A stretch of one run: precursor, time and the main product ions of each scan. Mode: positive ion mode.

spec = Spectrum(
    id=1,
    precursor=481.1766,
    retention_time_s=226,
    m_z=np.array([95.0598, 113.0705, 114.0765, 207.0639, 481.1838]),
    intensity=np.array([123, 1000, 46, 120, 58])
)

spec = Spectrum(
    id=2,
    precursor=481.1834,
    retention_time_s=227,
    m_z=np.array([95.0597, 113.0706, 114.0700, 207.0640, 481.1829]),
    intensity=np.array([110, 1000, 46, 135, 40])
)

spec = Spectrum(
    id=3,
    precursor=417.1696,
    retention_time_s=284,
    m_z=np.array([117.0442, 121.1097, 141.0190, 149.0971, 150.1004, 160.0283, 241.1494]),
    intensity=np.array([50, 45, 114, 1000, 101, 57, 52])
)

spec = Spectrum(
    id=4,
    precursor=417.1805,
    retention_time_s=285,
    m_z=np.array([93.0706, 105.0333, 121.1009, 141.0178, 149.0972, 150.0984, 159.0340, 159.0699, 160.0281, 241.1408, 289.1917, 325.1091, 325.1707]),
    intensity=np.array([42, 48, 45, 108, 1000, 236, 30, 37, 39, 85, 37, 52, 52])
)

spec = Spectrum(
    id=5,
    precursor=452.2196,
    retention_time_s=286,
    m_z=np.array([77.0369, 93.0695, 113.0209, 121.1050, 141.0158, 149.0959, 150.0982, 151.1001, 159.0350, 167.1096, 223.1306, 241.1437, 242.1454, 259.1528, 260.1519, 264.1644, 325.1284]),
    intensity=np.array([42, 57, 38, 33, 151, 1000, 90, 33, 32, 61, 109, 384, 107, 37, 36, 42, 39])
)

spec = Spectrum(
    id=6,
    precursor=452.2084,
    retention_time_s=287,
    m_z=np.array([81.0665, 93.0698, 141.0213, 149.0956, 150.1004, 151.1167, 159.0331, 167.1077, 241.1432, 242.1676, 325.1283]),
    intensity=np.array([42, 49, 63, 1000, 107, 32, 79, 54, 339, 52, 56])
)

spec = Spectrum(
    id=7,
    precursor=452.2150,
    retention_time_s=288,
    m_z=np.array([81.0695, 93.0688, 141.0152, 149.0955, 150.0968, 167.1055, 223.1306, 241.1427, 242.1490, 325.1243]),
    intensity=np.array([53, 33, 81, 1000, 141, 72, 58, 375, 62, 41])
)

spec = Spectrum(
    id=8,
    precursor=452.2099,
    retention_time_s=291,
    m_z=np.array([81.0697, 141.0176, 149.0971, 150.1007, 167.1061, 223.1361, 241.1440, 242.1445, 325.1251]),
    intensity=np.array([34, 74, 1000, 107, 77, 31, 461, 83, 35])
)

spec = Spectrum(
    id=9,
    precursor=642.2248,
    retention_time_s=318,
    m_z=np.array([112.0897, 163.0364, 207.0658, 208.0651, 225.0959, 227.1763, 274.1177, 275.1125, 314.1070, 333.0509, 351.1094, 366.1389, 436.1612, 436.2443, 642.2269]),
    intensity=np.array([74, 74, 270, 68, 42, 34, 248, 41, 39, 43, 34, 31, 103, 31, 1000])
)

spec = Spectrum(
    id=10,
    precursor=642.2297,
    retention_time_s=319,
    m_z=np.array([112.0875, 119.0483, 138.0646, 147.0648, 163.0355, 163.0767, 207.0654, 208.0672, 225.1393, 274.1180, 275.1301, 369.1618, 436.1915, 437.1720, 642.2289]),
    intensity=np.array([120, 38, 38, 45, 123, 57, 447, 32, 31, 244, 54, 69, 135, 69, 1000])
)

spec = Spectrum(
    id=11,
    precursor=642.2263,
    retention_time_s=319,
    m_z=np.array([95.0596, 112.0889, 147.0368, 163.0376, 207.0635, 208.0671, 274.1175, 275.1180, 302.1806, 352.1719, 369.1132, 370.1171, 436.1741, 624.2321, 625.1996, 642.2325]),
    intensity=np.array([37, 78, 22, 135, 383, 44, 165, 37, 18, 22, 45, 25, 93, 30, 18, 1000])
)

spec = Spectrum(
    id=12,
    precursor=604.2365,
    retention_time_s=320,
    m_z=np.array([70.0648, 207.0672, 386.2426, 585.2736, 586.2690]),
    intensity=np.array([1000, 117, 50, 59, 51])
)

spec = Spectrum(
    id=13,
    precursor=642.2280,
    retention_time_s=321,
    m_z=np.array([95.0609, 112.0868, 163.0370, 207.0653, 208.0668, 209.0845, 273.1070, 274.1178, 275.1268, 361.1356, 369.1249, 370.1350, 436.1675, 437.1824, 437.2545, 446.2075, 624.2847, 642.2300]),
    intensity=np.array([45, 141, 96, 369, 49, 19, 26, 219, 41, 17, 34, 23, 102, 26, 16, 20, 22, 1000])
)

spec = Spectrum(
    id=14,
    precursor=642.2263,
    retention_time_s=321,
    m_z=np.array([95.0600, 112.0856, 113.0891, 163.0384, 175.0318, 207.0653, 208.0670, 217.1328, 227.0936, 273.1166, 274.1216, 275.1214, 333.0593, 351.1068, 369.1355, 372.1805, 436.1710, 437.1615, 437.2367, 624.1926, 642.2291]),
    intensity=np.array([50, 104, 17, 61, 15, 288, 28, 13, 16, 15, 177, 47, 14, 29, 28, 13, 115, 36, 15, 16, 1000])
)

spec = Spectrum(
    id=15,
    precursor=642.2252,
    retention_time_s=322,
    m_z=np.array([95.0622, 112.0865, 113.0874, 138.0654, 163.0391, 175.0403, 207.0658, 208.0680, 274.1204, 275.1157, 276.1195, 278.8706, 333.0626, 369.1136, 436.1683, 437.1726, 476.2567, 565.9990, 601.3456, 642.2315]),
    intensity=np.array([22, 101, 32, 24, 65, 20, 227, 68, 160, 28, 18, 17, 22, 68, 78, 26, 23, 24, 17, 1000])
)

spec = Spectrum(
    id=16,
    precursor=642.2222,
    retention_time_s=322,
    m_z=np.array([95.0580, 112.0871, 163.0386, 207.0622, 209.0697, 225.0766, 258.1327, 273.1317, 274.1177, 275.1177, 369.1125, 433.0630, 436.1674, 436.3020, 437.1771, 642.2307]),
    intensity=np.array([45, 127, 111, 425, 24, 50, 28, 39, 246, 54, 26, 25, 129, 38, 46, 1000])
)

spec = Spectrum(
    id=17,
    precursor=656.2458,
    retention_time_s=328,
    m_z=np.array([112.0843, 138.0686, 177.0559, 178.0579, 179.1652, 207.0672, 249.0913, 288.1361, 289.1380, 369.1107, 450.2132, 545.2188, 656.2434]),
    intensity=np.array([95, 39, 355, 57, 37, 337, 60, 599, 162, 113, 49, 41, 1000])
)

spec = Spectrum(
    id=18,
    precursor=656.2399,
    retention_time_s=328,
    m_z=np.array([112.0889, 137.0569, 170.0513, 177.0565, 207.0657, 208.0680, 288.1375, 288.2765, 289.1347, 369.1078, 370.1651, 450.1943, 477.6591, 543.4925, 566.9790, 638.2848, 646.3759, 656.2412]),
    intensity=np.array([143, 48, 41, 307, 398, 49, 637, 36, 110, 43, 37, 45, 40, 48, 42, 43, 38, 1000])
)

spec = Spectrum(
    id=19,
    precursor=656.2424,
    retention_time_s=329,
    m_z=np.array([112.0856, 145.0290, 177.0541, 178.0561, 207.0669, 208.0690, 288.1337, 289.1331, 369.1178, 450.2103, 540.8914, 636.2839, 656.2467]),
    intensity=np.array([174, 29, 397, 80, 407, 40, 630, 157, 80, 32, 31, 31, 1000])
)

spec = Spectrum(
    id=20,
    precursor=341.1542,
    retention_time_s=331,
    m_z=np.array([67.0549, 79.0544, 81.0675, 83.0480, 87.0450, 93.0330, 95.0507, 95.0854, 101.0382, 111.0442, 121.0275, 121.1029, 125.0595, 139.0374, 139.1123, 140.0445, 149.0937, 150.1020, 157.0492, 167.1059, 168.1093, 181.0484]),
    intensity=np.array([84, 78, 156, 176, 65, 108, 125, 185, 82, 1000, 58, 311, 234, 805, 87, 91, 355, 91, 166, 546, 121, 64])
)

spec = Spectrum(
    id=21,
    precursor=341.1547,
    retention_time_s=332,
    m_z=np.array([67.0530, 79.0549, 81.0706, 83.0489, 93.0321, 93.0701, 95.0493, 95.0856, 111.0440, 121.0283, 121.1018, 122.0986, 123.1152, 125.0610, 132.1448, 139.0395, 139.1116, 140.0410, 149.0970, 157.0513, 167.1062, 168.1177]),
    intensity=np.array([182, 46, 199, 171, 58, 99, 48, 127, 1000, 48, 344, 46, 66, 160, 48, 752, 86, 60, 280, 79, 390, 45])
)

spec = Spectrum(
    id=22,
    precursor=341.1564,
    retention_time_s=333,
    m_z=np.array([67.0523, 79.0521, 81.0710, 83.0498, 93.0664, 95.0480, 95.0841, 107.0469, 111.0434, 112.0575, 121.0266, 121.1002, 122.1125, 125.0586, 139.0393, 139.1096, 140.0384, 149.0973, 150.0968, 157.0479, 167.1055, 168.1058]),
    intensity=np.array([256, 158, 267, 286, 128, 194, 181, 68, 1000, 78, 105, 621, 84, 302, 994, 136, 105, 291, 78, 121, 421, 136])
)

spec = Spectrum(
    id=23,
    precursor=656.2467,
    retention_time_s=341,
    m_z=np.array([112.0858, 138.0628, 177.0546, 207.0656, 288.1331, 289.1350, 290.1616, 369.1449, 480.2030, 656.2450]),
    intensity=np.array([163, 33, 119, 103, 871, 106, 29, 30, 42, 1000])
)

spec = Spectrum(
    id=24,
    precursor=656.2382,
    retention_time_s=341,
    m_z=np.array([95.0580, 112.0863, 113.0916, 177.0587, 207.0619, 288.1345, 289.1365, 656.2424]),
    intensity=np.array([37, 150, 33, 105, 58, 922, 117, 1000])
)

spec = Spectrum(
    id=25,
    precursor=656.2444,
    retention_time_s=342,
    m_z=np.array([112.0874, 177.0548, 178.0588, 207.0674, 270.1238, 288.1324, 289.1378, 480.1960, 480.2564, 656.2411]),
    intensity=np.array([145, 65, 33, 89, 38, 955, 142, 53, 34, 1000])
)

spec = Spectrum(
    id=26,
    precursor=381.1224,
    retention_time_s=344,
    m_z=np.array([83.0491, 93.0376, 109.0981, 111.0424, 119.0554, 139.0410, 147.0429, 157.0536, 175.0408, 203.1842, 207.0655, 207.1847, 208.0710, 209.0661, 220.0995, 224.0631, 225.0814, 265.0755]),
    intensity=np.array([70, 51, 63, 56, 88, 123, 66, 57, 310, 90, 1000, 54, 131, 77, 50, 66, 62, 68])
)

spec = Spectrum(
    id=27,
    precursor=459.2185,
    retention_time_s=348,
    m_z=np.array([85.0277, 91.0699, 105.0179, 109.0267, 121.1046, 127.0417, 131.0670, 137.0607, 139.1156, 145.0479, 149.0941, 150.0998, 167.1115, 293.1324, 311.1475, 312.1522]),
    intensity=np.array([33, 63, 45, 37, 67, 60, 51, 39, 33, 52, 1000, 69, 165, 69, 192, 40])
)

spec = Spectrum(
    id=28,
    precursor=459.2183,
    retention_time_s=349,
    m_z=np.array([93.0716, 127.0399, 131.1044, 137.0618, 149.0961, 150.0941, 167.1067, 231.0603, 293.1353, 294.1521, 311.1584, 312.1446]),
    intensity=np.array([48, 206, 38, 86, 1000, 106, 185, 41, 147, 41, 217, 65])
)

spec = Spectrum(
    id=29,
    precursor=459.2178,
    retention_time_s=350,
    m_z=np.array([85.0246, 109.0321, 111.0405, 113.0613, 127.0374, 137.0641, 145.0455, 149.0960, 150.1000, 167.1084, 181.0765, 293.1407, 311.1478, 312.1625]),
    intensity=np.array([56, 46, 60, 35, 114, 43, 43, 1000, 64, 230, 40, 156, 240, 75])
)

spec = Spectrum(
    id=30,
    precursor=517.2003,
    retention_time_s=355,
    m_z=np.array([175.0306, 205.2029, 207.0639, 208.0668, 225.0692, 253.2139, 330.7252, 351.1070, 355.1419, 369.1278, 370.1198, 504.1815]),
    intensity=np.array([77, 42, 1000, 147, 76, 61, 48, 59, 53, 121, 93, 57])
)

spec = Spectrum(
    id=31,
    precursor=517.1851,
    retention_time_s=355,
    m_z=np.array([135.1133, 175.0422, 205.1039, 207.0638, 208.0688, 209.0759, 318.1314, 351.1127, 369.1165, 370.1143]),
    intensity=np.array([32, 65, 31, 1000, 120, 38, 38, 31, 165, 31])
)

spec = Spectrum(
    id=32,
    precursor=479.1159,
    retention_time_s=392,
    m_z=np.array([85.0273, 127.0366, 145.0478, 317.0667, 318.0685]),
    intensity=np.array([132, 44, 34, 1000, 179])
)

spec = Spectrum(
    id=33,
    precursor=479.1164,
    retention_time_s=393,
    m_z=np.array([85.0286, 97.0261, 127.0389, 145.0457, 317.0660, 318.0690]),
    intensity=np.array([101, 31, 54, 31, 1000, 156])
)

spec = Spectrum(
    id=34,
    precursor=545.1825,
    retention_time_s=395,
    m_z=np.array([137.0764, 145.0691, 165.0976, 175.0442, 207.0649, 208.0652, 369.1080]),
    intensity=np.array([44, 70, 46, 122, 1000, 194, 51])
)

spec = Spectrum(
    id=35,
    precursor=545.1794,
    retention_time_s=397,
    m_z=np.array([163.0732, 175.0367, 207.0642, 208.0732, 269.0982, 288.1243, 315.1599, 329.2083, 461.4142]),
    intensity=np.array([37, 202, 1000, 121, 51, 43, 45, 40, 34])
)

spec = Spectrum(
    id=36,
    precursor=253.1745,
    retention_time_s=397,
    m_z=np.array([81.0699, 99.0446, 105.0694, 107.0858, 109.0662, 119.0847, 121.1001, 123.1175, 133.0992, 135.0766, 135.1153, 147.1165, 157.1004, 161.0960, 163.1112, 175.1102, 175.1400, 189.1638, 191.1407, 217.1606, 235.1684, 236.1696]),
    intensity=np.array([559, 494, 386, 626, 219, 273, 306, 673, 527, 258, 401, 225, 584, 564, 549, 545, 307, 834, 393, 395, 1000, 245])
)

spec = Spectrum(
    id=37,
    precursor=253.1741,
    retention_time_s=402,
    m_z=np.array([83.0487, 95.0860, 105.0701, 107.0853, 109.1015, 119.0875, 121.1016, 123.1168, 133.1012, 135.1151, 147.0789, 147.1166, 157.1037, 161.0958, 163.1105, 163.1427, 173.1321, 175.1102, 189.1637, 191.1466, 217.1612, 235.1703]),
    intensity=np.array([243, 257, 333, 618, 251, 476, 204, 982, 376, 271, 206, 300, 356, 341, 438, 202, 246, 549, 793, 352, 395, 1000])
)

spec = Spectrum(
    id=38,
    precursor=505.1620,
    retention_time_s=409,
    m_z=np.array([85.0400, 137.0579, 145.0435, 175.0405, 181.0549, 189.0568, 190.0513, 207.0664, 208.0693, 351.1025, 369.1205, 370.1158, 399.2831]),
    intensity=np.array([48, 67, 38, 85, 55, 170, 36, 1000, 161, 71, 193, 58, 37])
)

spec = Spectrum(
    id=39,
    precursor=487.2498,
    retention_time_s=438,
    m_z=np.array([81.0687, 95.0866, 111.0644, 121.1019, 123.0847, 141.0952, 149.0966, 150.0995, 159.0974, 167.1052, 247.1255, 271.2583, 273.1300, 293.1331, 294.1354, 311.1466, 312.1446, 478.0871]),
    intensity=np.array([61, 85, 49, 115, 61, 157, 1000, 160, 107, 311, 46, 52, 54, 137, 70, 508, 77, 55])
)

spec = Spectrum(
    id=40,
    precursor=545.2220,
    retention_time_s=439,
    m_z=np.array([175.0376, 207.0658, 208.0674, 351.1108, 352.1002, 369.1173, 370.1221]),
    intensity=np.array([35, 1000, 103, 47, 37, 160, 31])
)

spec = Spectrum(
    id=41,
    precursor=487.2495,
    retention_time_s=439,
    m_z=np.array([81.0713, 88.0607, 93.0701, 97.0344, 111.0460, 121.1000, 129.1117, 141.0931, 145.0525, 149.0970, 150.0966, 167.1086, 168.1118, 177.0650, 207.0564, 293.1408, 294.1496, 294.1971, 311.1452, 312.1524, 369.1516]),
    intensity=np.array([52, 43, 46, 43, 46, 115, 49, 168, 68, 1000, 220, 119, 61, 66, 67, 123, 47, 60, 457, 115, 46])
)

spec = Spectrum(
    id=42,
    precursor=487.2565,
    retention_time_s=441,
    m_z=np.array([93.0698, 141.0910, 141.1388, 149.0964, 150.0943, 151.1009, 159.1038, 167.1068, 207.0580, 276.1746, 311.1487]),
    intensity=np.array([45, 73, 53, 1000, 46, 68, 113, 205, 47, 74, 242])
)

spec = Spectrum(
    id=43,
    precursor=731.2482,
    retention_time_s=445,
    m_z=np.array([149.1010, 207.0653, 369.1327, 409.0872, 427.1028, 428.1073, 429.1156, 445.1119, 629.2095, 641.2115, 642.2293, 659.2026, 660.2132, 665.2068, 677.2209, 677.3061, 678.2350, 695.2408, 696.2440, 713.2460, 714.2419, 731.2532]),
    intensity=np.array([164, 335, 109, 220, 1000, 166, 104, 274, 84, 74, 99, 156, 112, 81, 253, 158, 95, 141, 143, 385, 106, 636])
)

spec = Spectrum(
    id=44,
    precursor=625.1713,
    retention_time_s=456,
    m_z=np.array([151.0426, 175.0333, 175.0967, 207.0666, 208.0692, 225.0778, 295.1572, 327.0905, 383.1052, 401.1069]),
    intensity=np.array([80, 57, 59, 1000, 153, 61, 46, 49, 104, 62])
)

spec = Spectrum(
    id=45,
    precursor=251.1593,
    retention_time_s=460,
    m_z=np.array([81.0691, 91.0547, 93.0726, 95.0838, 107.0851, 109.0665, 109.1014, 119.0851, 121.0618, 121.1017, 131.0843, 133.1038, 135.0795, 137.0976, 145.1039, 147.1158, 149.1329, 173.0975, 173.1311, 189.1638, 199.1459, 217.1624]),
    intensity=np.array([209, 163, 170, 308, 435, 295, 360, 284, 199, 314, 176, 316, 271, 1000, 268, 206, 285, 177, 187, 386, 241, 253])
)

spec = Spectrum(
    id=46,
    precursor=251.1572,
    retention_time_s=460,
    m_z=np.array([67.0540, 81.0671, 91.0538, 93.0711, 95.0847, 105.0707, 107.0877, 109.0641, 109.1014, 119.0848, 121.0991, 125.0624, 133.1020, 135.0799, 137.0978, 138.1002, 145.1026, 147.1190, 149.1339, 159.1184, 189.1646, 217.1607]),
    intensity=np.array([166, 165, 148, 242, 179, 208, 351, 213, 309, 447, 235, 142, 271, 238, 1000, 147, 246, 410, 185, 165, 478, 193])
)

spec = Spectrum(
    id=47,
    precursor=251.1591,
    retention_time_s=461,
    m_z=np.array([67.0538, 81.0689, 93.0687, 95.0865, 107.0838, 109.0646, 109.1001, 119.0872, 121.1024, 133.1024, 135.0785, 135.1178, 137.0954, 138.0994, 145.0981, 147.1188, 149.1320, 157.0979, 161.0941, 173.1004, 189.1645, 217.1609]),
    intensity=np.array([100, 138, 109, 169, 307, 247, 155, 310, 108, 154, 156, 181, 1000, 146, 184, 204, 138, 124, 97, 101, 224, 193])
)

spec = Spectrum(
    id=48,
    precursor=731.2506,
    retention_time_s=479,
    m_z=np.array([149.0943, 355.0771, 409.0939, 427.1003, 428.1108, 429.1078, 445.1172, 575.1828, 629.2117, 641.2266, 647.2136, 659.2304, 660.2147, 677.2283, 678.2464, 695.2343, 696.2369, 697.2198, 697.2646, 713.2382, 714.2468, 731.2491]),
    intensity=np.array([176, 104, 226, 1000, 256, 95, 143, 90, 92, 115, 128, 188, 87, 251, 166, 389, 147, 115, 91, 529, 221, 846])
)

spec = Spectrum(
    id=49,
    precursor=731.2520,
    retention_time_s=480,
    m_z=np.array([149.0976, 207.0674, 355.0761, 409.0932, 427.1019, 428.1081, 429.1082, 445.1117, 446.1179, 623.2087, 629.1992, 641.2094, 642.2433, 647.2081, 659.2060, 677.2198, 678.2216, 695.2341, 696.2343, 713.2415, 714.2453, 731.2522]),
    intensity=np.array([102, 57, 72, 169, 1000, 222, 64, 258, 57, 86, 72, 98, 60, 82, 154, 188, 100, 326, 145, 515, 203, 841])
)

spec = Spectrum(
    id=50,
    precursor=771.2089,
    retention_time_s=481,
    m_z=np.array([207.0649, 208.0684, 355.0929, 409.0921, 427.1025, 428.1053, 445.1313, 446.1134, 475.1174, 511.1003, 547.1324, 633.1561, 687.2153, 717.1746, 718.1669, 735.1830, 735.2783, 736.1783, 753.2175, 754.2098, 755.2061, 771.2120]),
    intensity=np.array([1000, 201, 99, 126, 745, 207, 203, 71, 90, 97, 62, 80, 99, 129, 76, 191, 93, 119, 334, 77, 100, 379])
)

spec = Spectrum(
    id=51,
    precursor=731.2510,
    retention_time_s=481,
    m_z=np.array([149.0978, 207.0652, 355.0825, 379.0854, 409.0938, 427.1039, 428.1033, 445.1090, 575.1931, 623.2153, 629.1961, 641.2170, 647.2040, 659.2104, 660.2186, 677.2177, 678.2217, 695.2305, 696.2371, 713.2416, 714.2525, 731.2526]),
    intensity=np.array([142, 80, 68, 77, 198, 1000, 260, 298, 78, 71, 84, 105, 78, 225, 112, 236, 103, 415, 140, 515, 179, 966])
)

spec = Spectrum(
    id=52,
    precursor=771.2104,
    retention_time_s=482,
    m_z=np.array([207.0642, 208.0689, 355.0939, 409.0985, 427.1031, 428.1036, 445.1100, 446.1135, 511.1250, 547.1248, 633.1713, 663.1667, 681.1856, 687.1715, 705.1710, 717.1766, 718.1818, 735.1920, 736.1893, 753.1957, 754.2026, 771.2136]),
    intensity=np.array([1000, 83, 56, 128, 626, 162, 171, 67, 48, 57, 67, 60, 49, 98, 50, 88, 60, 148, 56, 198, 106, 253])
)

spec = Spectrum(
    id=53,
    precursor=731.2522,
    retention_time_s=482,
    m_z=np.array([149.0956, 207.0656, 379.0788, 409.0939, 427.1022, 428.1025, 445.1141, 446.1220, 575.1882, 605.2042, 623.2037, 629.1987, 641.2253, 659.2112, 660.2182, 677.2260, 678.2316, 695.2335, 696.2316, 713.2419, 714.2506, 731.2557]),
    intensity=np.array([115, 70, 60, 172, 1000, 257, 213, 62, 60, 59, 70, 61, 95, 203, 64, 229, 97, 369, 178, 541, 202, 873])
)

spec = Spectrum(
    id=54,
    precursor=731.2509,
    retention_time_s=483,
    m_z=np.array([149.0937, 207.0673, 355.0739, 409.0909, 427.1025, 428.1057, 445.1121, 446.1119, 605.1957, 623.2043, 629.2059, 641.2205, 647.2100, 659.2148, 660.2051, 677.2259, 678.2188, 695.2358, 696.2399, 713.2440, 714.2538, 731.2524]),
    intensity=np.array([138, 81, 58, 215, 1000, 214, 254, 78, 53, 61, 99, 76, 63, 149, 78, 268, 115, 359, 157, 481, 217, 849])
)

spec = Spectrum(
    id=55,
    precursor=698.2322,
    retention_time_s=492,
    m_z=np.array([175.0364, 177.0518, 207.0662, 208.0670, 219.0963, 383.1003, 457.1248]),
    intensity=np.array([110, 57, 1000, 176, 38, 153, 47])
)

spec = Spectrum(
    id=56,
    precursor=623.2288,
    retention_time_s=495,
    m_z=np.array([149.0978, 175.0369, 207.0653, 208.0682, 209.0742, 223.1355, 325.1313, 383.0989, 399.1635]),
    intensity=np.array([113, 50, 1000, 122, 34, 32, 40, 125, 71])
)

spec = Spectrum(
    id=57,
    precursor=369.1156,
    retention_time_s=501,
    m_z=np.array([81.0321, 119.0626, 147.0414, 175.0383, 176.0442, 207.0640, 208.0731, 208.1099, 209.0625]),
    intensity=np.array([112, 49, 100, 453, 75, 1000, 117, 60, 58])
)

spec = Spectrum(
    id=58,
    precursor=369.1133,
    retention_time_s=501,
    m_z=np.array([69.0376, 81.0382, 93.0694, 107.0950, 119.0451, 120.0459, 127.0556, 132.0181, 147.0465, 149.0891, 175.0376, 176.0481, 190.1652, 207.0654, 208.0690, 351.1133]),
    intensity=np.array([70, 70, 51, 43, 94, 46, 55, 48, 137, 43, 486, 65, 48, 1000, 119, 45])
)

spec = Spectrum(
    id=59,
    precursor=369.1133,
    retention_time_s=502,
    m_z=np.array([65.0364, 81.0335, 85.0285, 91.0534, 99.0470, 109.0292, 119.0460, 127.0531, 147.0427, 175.0429, 207.0633, 207.1471, 208.0697, 209.0728, 224.0653, 225.0772]),
    intensity=np.array([46, 46, 73, 47, 50, 90, 74, 71, 67, 451, 1000, 54, 111, 48, 61, 58])
)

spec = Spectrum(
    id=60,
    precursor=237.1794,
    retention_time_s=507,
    m_z=np.array([69.0707, 81.0707, 83.0496, 83.0864, 91.0558, 93.0709, 95.0851, 99.0444, 105.0662, 107.0861, 109.0999, 119.0854, 121.1007, 123.0810, 133.1048, 135.1147, 145.1031, 151.1116, 159.1182, 161.1356, 167.1438, 179.1445]),
    intensity=np.array([163, 455, 177, 169, 174, 440, 522, 240, 279, 359, 454, 446, 404, 190, 172, 387, 167, 315, 195, 228, 173, 1000])
)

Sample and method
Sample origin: Eremophila weldii
Instrument: micrOTOF-Q II
Study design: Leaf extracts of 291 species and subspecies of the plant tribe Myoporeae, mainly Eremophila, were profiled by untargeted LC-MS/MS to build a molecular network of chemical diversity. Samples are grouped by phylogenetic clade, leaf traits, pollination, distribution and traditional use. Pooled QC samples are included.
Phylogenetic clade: h10
Setting: eremean
Material: leaf extract
Title: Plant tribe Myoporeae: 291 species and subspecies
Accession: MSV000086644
